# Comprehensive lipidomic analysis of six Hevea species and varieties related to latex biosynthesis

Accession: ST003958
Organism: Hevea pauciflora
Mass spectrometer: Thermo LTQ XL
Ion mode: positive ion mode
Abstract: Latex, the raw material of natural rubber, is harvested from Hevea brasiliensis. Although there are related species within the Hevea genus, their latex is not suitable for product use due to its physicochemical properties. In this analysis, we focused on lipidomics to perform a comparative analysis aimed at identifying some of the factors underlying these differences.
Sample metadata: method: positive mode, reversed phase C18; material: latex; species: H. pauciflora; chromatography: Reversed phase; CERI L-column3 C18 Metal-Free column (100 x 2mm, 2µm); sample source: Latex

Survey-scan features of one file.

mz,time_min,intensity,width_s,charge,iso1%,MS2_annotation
648.3,23.45,2.3e4,19,-,-,
664.5,23.45,2.2e4,19,-,-,
459.3,23.45,2.1e4,27,-,-,
647.0,23.45,2.0e4,19,-,-,
648.2,23.45,2.0e4,15,-,-,
647.0,23.45,1.9e4,19,-,-,
1106.7,23.45,1.8e4,19,-,-,
646.9,23.45,1.8e4,15,-,-,
647.0,23.45,1.7e4,15,-,-,
647.1,23.45,1.7e4,15,-,-,
647.1,23.45,1.7e4,19,-,-,
647.0,23.45,1.5e4,15,-,-,
646.9,23.45,1.5e4,15,-,-,
646.8,23.45,1.4e4,15,-,-,
646.9,23.45,1.4e4,15,-,-,
646.9,23.45,1.4e4,15,-,-,
647.0,23.45,1.4e4,15,-,-,
860.7,23.45,1.3e4,23,-,-,
646.8,23.45,9.9e3,15,-,-,
647.5,23.51,1.6e7,15,1,0,C42H64O3P+
647.7,23.51,5.4e4,15,-,-,
647.5,23.58,8.0e6,12,1,1,C42H64O3P+
648.5,23.58,3.5e6,12,1,0,
837.7,23.58,2.7e5,16,1,56,
832.7,23.58,2.1e5,16,1,54,C51H94NO7+
853.6,23.58,1.0e5,16,1,61,
355.3,23.58,1.6e4,12,-,-,
401.2,23.58,1.5e4,23,-,-,
397.4,23.64,9.8e4,27,1,31,
1026.8,23.64,1.7e4,12,-,-,
863.7,23.71,3.2e5,20,1,60,
858.7,23.71,3.1e5,20,1,59,C53H96NO7+
886.7,23.71,2.2e5,20,1,63,
879.6,23.71,1.0e5,20,1,63,
712.7,23.71,8.6e4,27,1,39,
818.7,23.71,6.7e4,15,1,57,
846.7,23.71,4.8e4,12,1,71,
741.7,23.71,3.3e4,12,-,-,
734.7,23.71,2.5e4,20,1,42,
1048.8,23.71,2.2e4,15,1,72,
980.3,23.71,1.3e4,16,-,-,
682.7,23.71,1.2e4,12,-,-,
768.6,23.71,9.8e3,20,-,-,
1074.8,23.77,5.6e4,20,1,74,
1079.8,23.77,2.8e4,16,1,33,
754.6,23.90,2.0e4,16,1,59,
884.7,23.97,1.6e5,16,1,63,
906.7,23.97,1.2e5,16,1,64,
929.8,23.97,5.4e4,16,1,62,
470.3,23.97,4.4e4,16,1,26,
488.4,23.97,3.8e4,16,1,30,
922.7,23.97,3.5e4,16,1,51,
782.7,23.97,3.2e4,20,1,54,
1065.9,23.97,1.5e4,16,-,-,
737.6,23.97,1.4e4,16,1,43,
991.7,23.97,1.4e4,16,-,-,
866.7,23.97,1.2e4,16,-,-,
699.6,24.04,6.7e4,16,1,51,
1224.9,24.04,3.2e4,20,1,75,
1229.9,24.10,2.8e4,20,1,78,
730.7,24.17,2.4e4,16,1,59,
792.2,24.17,1.4e4,269,-,-,
696.7,24.17,1.3e4,20,-,-,
1003.8,24.17,1.2e4,16,-,-,
541.5,24.17,1.1e4,24,-,-,
962.8,24.17,1.0e4,16,-,-,
863.7,24.24,1.3e5,20,1,62,
858.7,24.24,1.0e5,20,1,58,
887.8,24.24,5.8e4,20,-,-,
879.6,24.24,4.4e4,20,-,-,
851.7,24.24,1.9e4,24,1,47,
395.4,24.24,1.1e4,24,-,-,
1028.8,24.31,1.9e4,16,-,-,
1006.8,24.31,1.1e4,24,1,76,
1050.8,24.38,2.6e4,16,1,78,
1055.8,24.38,1.3e4,20,-,-,
860.7,24.45,3.7e5,12,-,-,C53H98NO7+
1055.3,24.45,1.8e4,16,1,94,
1054.3,24.45,1.6e4,16,-,-,
888.8,24.51,4.6e5,20,1,65,
861.7,24.51,3.9e5,20,1,31,
866.7,24.51,3.6e5,20,1,33,
881.7,24.51,1.8e5,20,1,62,
397.4,24.51,1.8e5,20,1,29,
1076.8,24.51,5.8e4,24,1,64,
429.3,24.51,4.2e4,20,1,35,
874.7,24.51,2.8e4,28,1,49,
1081.8,24.51,2.7e4,24,1,83,
950.7,24.51,2.1e4,12,-,-,
840.7,24.51,2.1e4,12,1,57,
795.6,24.51,1.9e4,12,1,60,
916.8,24.51,1.9e4,16,-,-,
1104.9,24.51,1.4e4,20,-,-,
923.6,24.51,1.3e4,28,-,-,
751.6,24.58,5.2e4,16,-,-,
935.7,24.58,3.3e4,16,1,58,
768.7,24.58,3.2e4,16,1,78,
980.8,24.58,1.8e4,16,1,61,
1200.9,24.58,1.6e4,16,1,74,
891.7,24.58,1.3e4,16,-,-,
